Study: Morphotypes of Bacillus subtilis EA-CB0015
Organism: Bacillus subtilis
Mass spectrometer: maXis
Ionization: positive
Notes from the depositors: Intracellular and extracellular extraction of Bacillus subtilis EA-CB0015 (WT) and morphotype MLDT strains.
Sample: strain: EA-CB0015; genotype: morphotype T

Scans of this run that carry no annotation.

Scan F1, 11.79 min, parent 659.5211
peak_mz,I
659.521,100
573.411,43
537.489,17
613.470,15
574.426,12
632.494,12
123.119,11
631.489,10
387.208,9
181.084,8
586.500,7
195.007,7
375.004,7
95.090,7
315.181,7
540.459,7
619.464,7
189.081,7
229.041,7
387.320,6
162.054,6
215.069,6

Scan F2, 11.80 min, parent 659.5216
peak_mz,I
659.522,100
573.413,18
537.484,10
559.466,7
574.414,7
631.487,6
195.002,5
538.494,5
344.076,4
495.273,4
537.313,4
409.035,4
657.363,4
156.177,4
203.076,4
376.237,4
177.166,4
560.481,4
391.130,4
431.201,4
343.117,4
487.357,3

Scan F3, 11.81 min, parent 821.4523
peak_mz,I
198.975,100
753.467,89
754.473,36
755.470,9
497.230,6
193.080,6
754.378,5
256.925,5
327.295,5
423.177,5
113.067,5
528.983,5
755.429,5
137.060,5
129.994,5
157.948,5
259.080,5
181.089,4
133.992,4
409.226,4
292.999,4
752.220,4

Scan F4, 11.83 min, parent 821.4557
peak_mz,I
753.468,100
198.977,63
754.464,46
216.984,13
755.511,10
497.234,9
754.394,8
199.977,8
757.493,8
475.208,7
437.195,6
238.974,6
475.238,6
755.451,6
181.086,6
490.260,6
407.210,6
210.049,6
217.990,6
551.493,6
685.425,5
377.174,5

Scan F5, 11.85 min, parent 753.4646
peak_mz,I
198.974,100
753.467,50
709.378,16
711.382,13
710.380,12
216.983,12
475.250,7
712.377,7
497.223,5
538.486,5
537.495,4
199.977,4
619.531,4
176.994,3
437.207,3
287.197,3
423.183,3
313.271,3
301.205,3
499.229,2
198.924,2
267.123,2

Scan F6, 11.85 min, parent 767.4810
peak_mz,I
198.973,100
767.480,68
216.984,13
301.209,8
551.508,8
511.244,8
489.259,7
199.975,5
552.487,3
313.270,3
559.508,3
314.277,3
176.995,3
512.239,3
204.179,2
415.216,2
103.125,2
166.061,2
275.031,2
537.481,2
251.101,2
349.223,2

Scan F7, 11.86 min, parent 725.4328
peak_mz,I
198.972,100
725.439,70
685.433,55
686.427,33
216.986,32
551.498,20
537.485,20
415.221,14
195.001,13
463.256,11
537.442,11
573.485,9
195.100,9
443.246,9
177.088,9
535.367,8
538.475,8
175.033,8
233.078,8
321.254,8
461.221,8
235.126,8

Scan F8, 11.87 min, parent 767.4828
peak_mz,I
198.974,100
767.480,46
216.986,16
511.238,9
301.212,6
551.507,5
489.254,5
552.506,4
437.209,4
693.448,3
199.974,3
329.245,2
475.243,2
200.979,2
313.271,2
415.224,2
176.999,2

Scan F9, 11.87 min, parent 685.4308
peak_mz,I
685.435,100
619.516,21
251.101,9
104.999,8
343.194,7
209.075,7
315.186,7
176.068,7
337.168,6
155.075,6
347.179,6
277.022,6
165.055,6
335.197,6
365.021,6
193.080,6
280.150,6
419.013,6
566.518,6
620.553,6
398.140,6
121.068,6

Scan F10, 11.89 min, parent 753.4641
peak_mz,I
198.974,100
753.463,60
216.987,14
711.375,10
709.380,8
497.224,7
710.385,6
537.479,5
475.239,5
712.380,4
176.993,3
301.211,3
123.047,3
199.976,2
566.529,2
679.427,2
538.491,2

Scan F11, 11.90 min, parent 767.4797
peak_mz,I
198.973,100
767.482,56
216.986,12
551.503,8
301.208,7
199.974,7
693.444,6
489.259,6
437.199,5
511.242,5
200.981,4
176.993,4
214.946,3
512.241,3
409.173,3
497.218,3
329.245,3
313.274,2
552.501,2
139.109,2
327.105,2
249.132,2

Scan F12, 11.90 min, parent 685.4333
peak_mz,I
685.432,100
619.525,21
620.526,11
209.084,7
481.252,7
247.126,6
309.139,6
639.418,6
123.043,6
471.349,5
122.075,5
305.142,5
346.330,5
162.954,5
620.468,5
184.979,5
211.981,5
299.038,5
617.070,5
299.239,4
637.294,4
267.119,4

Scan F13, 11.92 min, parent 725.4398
peak_mz,I
198.972,100
685.437,74
686.433,39
725.431,35
537.490,32
538.489,20
124.941,17
195.006,14
416.223,13
551.493,11
211.202,10
109.103,10
415.207,9
687.454,9
125.079,8
409.167,8
124.049,8
365.201,8
273.178,7
267.107,7
575.249,7
299.253,7

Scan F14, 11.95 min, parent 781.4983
peak_mz,I
198.975,100
781.496,53
216.988,8
497.241,8
565.489,6
299.271,5
331.156,5
329.246,5
475.229,5
213.118,5
708.469,5
518.283,4
138.057,4
340.033,4
246.950,4
469.207,4
341.154,4
226.950,4
397.178,4
192.177,4
385.180,4
407.234,3

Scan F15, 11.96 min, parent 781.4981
peak_mz,I
198.972,100
781.499,46
216.984,8
779.364,8
566.521,6
423.188,6
565.515,6
407.252,5
526.256,5
199.975,5
725.421,5
277.111,5
181.063,5
216.036,5
219.030,5
359.114,5
402.203,5
497.217,5
438.207,5
176.999,4
313.045,4
210.966,4

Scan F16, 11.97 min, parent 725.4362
peak_mz,I
198.974,100
725.436,61
685.431,47
686.442,38
537.478,28
415.216,19
216.987,18
538.485,13
551.498,11
179.069,11
447.211,9
121.063,9
249.148,8
722.493,8
461.129,8
137.131,8
222.982,7
445.026,7
237.149,7
221.074,7
510.449,7
273.181,7

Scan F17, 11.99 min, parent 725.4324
peak_mz,I
198.975,100
685.431,75
537.488,37
195.006,24
686.440,19
538.497,19
551.501,13
109.106,11
509.443,10
216.972,9
497.223,8
95.091,8
279.155,8
209.110,8
723.487,8
176.065,8
461.232,7
722.557,7
395.231,7
200.974,7
226.946,7
237.108,7

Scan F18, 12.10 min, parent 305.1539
peak_mz,I
305.158,100
249.109,18
231.881,11
169.087,8
303.135,8
250.119,7
157.105,7
247.221,6
247.093,6
214.192,6
202.111,6

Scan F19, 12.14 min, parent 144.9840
peak_mz,I
121.968,100
123.964,35
103.958,11
105.956,7
131.963,6
122.971,3

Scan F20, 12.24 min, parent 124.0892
peak_mz,I
124.089,100
107.062,11
121.091,7
122.099,6
120.080,5
106.063,4
110.087,3
107.081,3

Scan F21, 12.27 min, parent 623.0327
peak_mz,I
623.031,100
540.003,88
477.988,45
558.018,34
475.993,20
393.968,20
413.970,18
351.956,17
455.985,17
541.006,13
415.971,12
331.954,12
353.957,8
292.924,7
457.975,7
289.944,6
478.976,6
373.960,6
476.990,6
395.964,6
287.949,5
290.929,5

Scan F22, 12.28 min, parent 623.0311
peak_mz,I
540.006,100
623.031,96
477.989,41
558.016,32
393.968,30
455.983,26
475.994,25
413.974,20
415.972,16
331.953,15
289.946,12
541.009,10
287.943,9
351.960,8
349.961,7
395.967,7
457.979,6
478.985,6
391.971,5
353.953,5
333.950,5
373.965,5

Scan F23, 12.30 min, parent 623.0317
peak_mz,I
540.005,100
623.031,89
477.986,43
558.017,35
393.970,29
475.993,24
455.989,18
415.973,17
541.010,16
413.978,14
331.954,12
478.992,10
351.959,9
391.974,8
287.947,7
333.948,6
353.953,5
352.946,5
349.960,5
274.929,5
395.967,5
269.934,5

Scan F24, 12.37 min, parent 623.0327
peak_mz,I
540.006,100
623.031,85
477.988,43
558.019,30
475.993,24
393.968,24
455.989,23
413.975,16
415.970,16
541.011,14
351.959,13
331.952,13
457.984,9
289.943,8
125.995,7
349.963,6
291.937,6
373.969,6
333.951,5
478.984,5
287.947,5
290.928,4

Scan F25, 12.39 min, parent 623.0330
peak_mz,I
540.006,100
623.033,89
477.990,39
558.019,31
475.992,24
393.968,20
455.986,19
415.971,17
413.975,13
331.951,13
351.960,10
541.007,10
457.983,7
289.942,6
333.946,6
291.934,6
329.960,5
395.963,5
373.963,5
204.974,5
352.942,5
353.954,4

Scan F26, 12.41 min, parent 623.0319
peak_mz,I
540.005,100
623.032,79
477.989,38
558.016,37
475.991,27
393.969,26
455.987,22
331.951,15
415.972,13
413.975,12
541.008,12
351.956,9
289.942,9
353.953,6
457.986,6
287.947,6
478.985,5
269.937,5
395.968,5
329.958,4
309.951,4
373.965,4

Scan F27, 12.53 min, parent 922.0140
peak_mz,I
922.013,100
622.029,10
250.942,8
783.278,4
850.586,4
706.001,4
635.905,4
246.858,3
594.045,3
560.402,3
722.957,3
604.681,3
183.150,3
284.946,3
710.652,3
621.957,3
789.980,3
791.297,3
421.259,3
214.931,3
451.831,3
150.982,3

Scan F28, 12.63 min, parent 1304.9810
peak_mz,I
701.962,100
703.960,53
683.953,36
681.958,14
702.964,14
711.962,13
582.016,12
713.958,11
685.950,11
602.023,7
684.951,5
704.968,5
1304.977,5
663.943,4
560.997,4
637.952,4
724.982,3
639.951,3
703.868,3
686.953,3
661.936,3
246.856,2

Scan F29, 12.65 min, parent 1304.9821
peak_mz,I
701.964,100
703.962,45
683.954,38
681.959,15
702.965,14
582.015,13
711.958,12
685.954,12
704.964,7
602.026,7
663.953,4
684.957,4
637.949,4
713.956,4
682.960,3
1304.979,3
562.003,2
724.974,2
712.960,2
619.927,2

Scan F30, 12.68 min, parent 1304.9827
peak_mz,I
701.963,100
703.964,37
683.951,25
582.014,14
711.958,13
681.957,10
602.021,10
685.948,10
702.964,8
713.964,6
704.970,6
663.948,6
684.951,5
637.938,3
712.958,3
701.852,3
705.966,3
282.881,3
639.953,2
583.019,2
1304.976,2
661.959,2

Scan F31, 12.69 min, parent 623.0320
peak_mz,I
540.005,100
623.033,86
477.988,41
558.016,33
393.968,22
475.992,22
455.986,21
413.976,14
415.971,14
331.953,12
541.007,12
351.958,9
289.943,8
457.984,8
353.954,6
287.945,5
395.964,5
373.961,5
333.947,5
290.926,5
478.989,4
329.956,4

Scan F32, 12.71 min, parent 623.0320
peak_mz,I
540.006,100
623.032,84
477.988,43
558.016,32
475.992,24
393.968,22
455.986,21
413.975,16
415.972,13
331.953,13
541.008,12
351.959,9
289.942,7
457.982,7
373.963,6
395.964,5
291.938,5
269.936,5
287.947,5
353.956,5
559.018,4
290.925,4

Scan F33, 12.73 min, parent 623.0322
peak_mz,I
540.005,100
623.032,92
477.987,43
558.018,32
393.970,23
475.992,23
455.985,20
415.971,15
413.975,14
331.953,13
541.008,13
351.959,8
457.982,7
289.943,7
373.963,6
478.985,6
353.954,5
395.963,5
329.956,5
290.926,5
287.948,5
333.947,5

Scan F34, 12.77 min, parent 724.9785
peak_mz,I
701.963,100
703.955,52
622.023,20
711.958,18
683.939,18
663.950,17
602.013,15
582.010,14
282.879,12
685.942,12
713.964,12
702.967,11
661.953,11
681.970,10
724.983,9
540.006,9
304.909,8
704.949,7
571.167,7
705.981,7
701.810,7
564.113,6

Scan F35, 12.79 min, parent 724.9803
peak_mz,I
701.970,100
703.959,55
683.957,32
681.956,22
702.974,18
582.012,18
602.016,18
622.033,12
685.956,12
703.909,11
540.003,11
724.990,10
624.546,8
681.893,8
713.971,8
192.908,8
713.934,8
518.793,8
711.953,8
704.968,7
661.943,7
506.863,7

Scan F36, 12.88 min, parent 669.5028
peak_mz,I
622.028,100
602.013,21
540.003,14
623.027,14
621.963,6
512.658,5
624.034,5
641.007,5
541.002,4
250.921,4
604.037,4
603.029,4
582.011,4
366.841,3
527.984,3
484.254,3
158.953,3
359.031,3
503.225,3
533.685,3
613.639,3
308.812,3

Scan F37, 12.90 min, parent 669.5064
peak_mz,I
622.030,100
623.035,22
602.017,21
540.016,10
603.020,7
541.011,5
622.986,5
282.898,5
536.784,5
520.001,5
278.899,4
302.796,4
477.979,4
291.923,4
624.026,4
385.804,3
604.034,3
206.968,3
638.972,3
576.739,3
511.223,3
447.270,3

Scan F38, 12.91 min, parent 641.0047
peak_mz,I
602.033,100
601.995,73
603.029,55
524.105,38
601.952,36
295.969,32
582.032,32
513.822,30
421.724,25
576.610,25
274.935,25
331.200,25
400.319,25

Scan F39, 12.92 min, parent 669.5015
peak_mz,I
622.030,100
623.034,17
602.024,11
540.006,8
624.039,4
520.006,4
455.989,3
603.017,3
544.412,3
558.019,3
540.926,3
624.080,3
517.935,3
565.659,3
240.897,3
220.903,3
395.968,2
398.814,2
545.704,2
477.970,2
296.009,2
461.177,2

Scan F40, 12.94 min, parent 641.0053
peak_mz,I
602.018,100
601.936,19
405.699,15
418.890,15
303.964,14
475.892,14
491.248,14
603.042,14
581.951,14
197.915,13
477.988,13
284.882,12
281.878,12
582.028,12

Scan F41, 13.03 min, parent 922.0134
peak_mz,I
922.018,100
506.123,3
621.991,3
729.925,3
565.960,2
157.969,2
526.725,2
790.006,2
602.031,2
655.962,2
215.900,2
292.931,2
622.040,2
514.298,2
644.035,2
695.952,2
919.394,2

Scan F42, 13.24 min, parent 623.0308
peak_mz,I
540.006,100
623.031,83
477.988,37
558.017,32
475.992,25
393.968,23
455.986,17
415.972,15
413.975,14
541.008,13
331.953,12
351.960,9
289.942,7
457.983,6
291.938,6
125.994,5
373.962,5
333.948,5
478.989,5
287.945,4
395.962,4
290.928,4

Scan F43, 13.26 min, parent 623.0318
peak_mz,I
540.005,100
623.032,92
477.988,42
558.017,37
475.992,27
393.969,25
455.986,23
413.976,17
415.970,15
331.952,13
541.007,12
351.957,10
457.982,7
289.942,7
353.953,6
478.985,5
291.938,5
329.959,5
333.949,4
395.966,4
373.964,4
269.938,4

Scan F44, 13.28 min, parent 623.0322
peak_mz,I
540.006,100
623.032,86
477.988,37
558.016,34
475.993,24
455.987,23
393.969,23
413.975,17
541.007,14
415.970,13
331.952,11
351.959,8
289.942,7
457.981,6
395.963,5
287.947,5
353.954,5
125.993,4
333.946,4
269.937,4
329.957,4
290.927,4

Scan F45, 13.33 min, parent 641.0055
peak_mz,I
602.024,100
603.027,17
331.975,9
540.007,9
620.012,7
614.984,6
582.012,6
562.007,6
477.965,6
601.883,6
329.939,6
539.980,6
543.751,6
188.011,6
444.700,5

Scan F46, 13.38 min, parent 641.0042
peak_mz,I
602.020,100
336.929,21
622.036,18
601.922,16
435.982,15
124.003,15
582.010,14
603.033,14
336.962,12
637.948,11

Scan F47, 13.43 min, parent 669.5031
peak_mz,I
622.031,100
602.034,14
623.025,14
621.974,11
540.003,9
640.990,7
637.989,7
268.906,6
442.911,6
519.999,5
601.671,5
565.763,5
648.002,5
413.830,5
559.349,5
640.926,5

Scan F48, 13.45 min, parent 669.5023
peak_mz,I
622.027,100
623.034,22
478.000,11
602.015,11
333.953,8
540.022,8
475.989,7
520.438,7
458.002,6
601.966,6
441.000,6
558.021,6
289.923,5

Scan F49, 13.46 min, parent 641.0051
peak_mz,I
602.023,100
582.016,17
641.003,11
603.018,10
539.986,10
582.059,8
601.903,8
451.365,7
497.129,6
543.002,6
256.926,6
499.287,6
455.997,6
475.964,6
437.971,5
604.023,5
558.023,5
456.963,5

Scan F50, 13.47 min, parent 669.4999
peak_mz,I
622.028,100
623.034,21
602.026,18
540.005,17
621.969,15
270.922,10
289.945,8
601.978,8
424.863,7
541.016,7
641.002,7
440.899,6
185.956,5
527.756,5
581.999,5
399.851,5
625.052,5

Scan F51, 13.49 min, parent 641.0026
peak_mz,I
602.020,100
603.039,21
540.002,15
518.006,12
542.014,9
619.955,8
455.979,8
432.958,7
447.891,7
499.994,7
622.042,7
637.963,6
259.077,6
582.015,6
588.679,6
479.999,6
289.946,6
391.977,5

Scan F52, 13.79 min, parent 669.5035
peak_mz,I
622.031,100
602.030,22
539.996,15
393.973,10
455.980,9
582.005,8
415.979,7
603.054,7
625.068,7
477.987,6
261.804,6
482.833,6
621.890,6
601.578,6

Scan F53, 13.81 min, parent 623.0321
peak_mz,I
540.006,100
623.032,88
477.988,40
558.016,34
475.993,26
393.970,25
455.987,20
413.976,15
415.972,14
331.952,11
541.007,11
351.957,9
289.942,7
457.981,7
478.990,5
373.961,5
291.936,5
559.017,5
353.953,5
125.994,5
287.947,4
269.936,4

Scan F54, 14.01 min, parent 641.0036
peak_mz,I
602.024,100
604.037,11
540.012,11
603.025,10
641.001,8
631.494,7
238.913,7
518.007,7
582.018,6
292.932,6
332.991,5
538.007,5
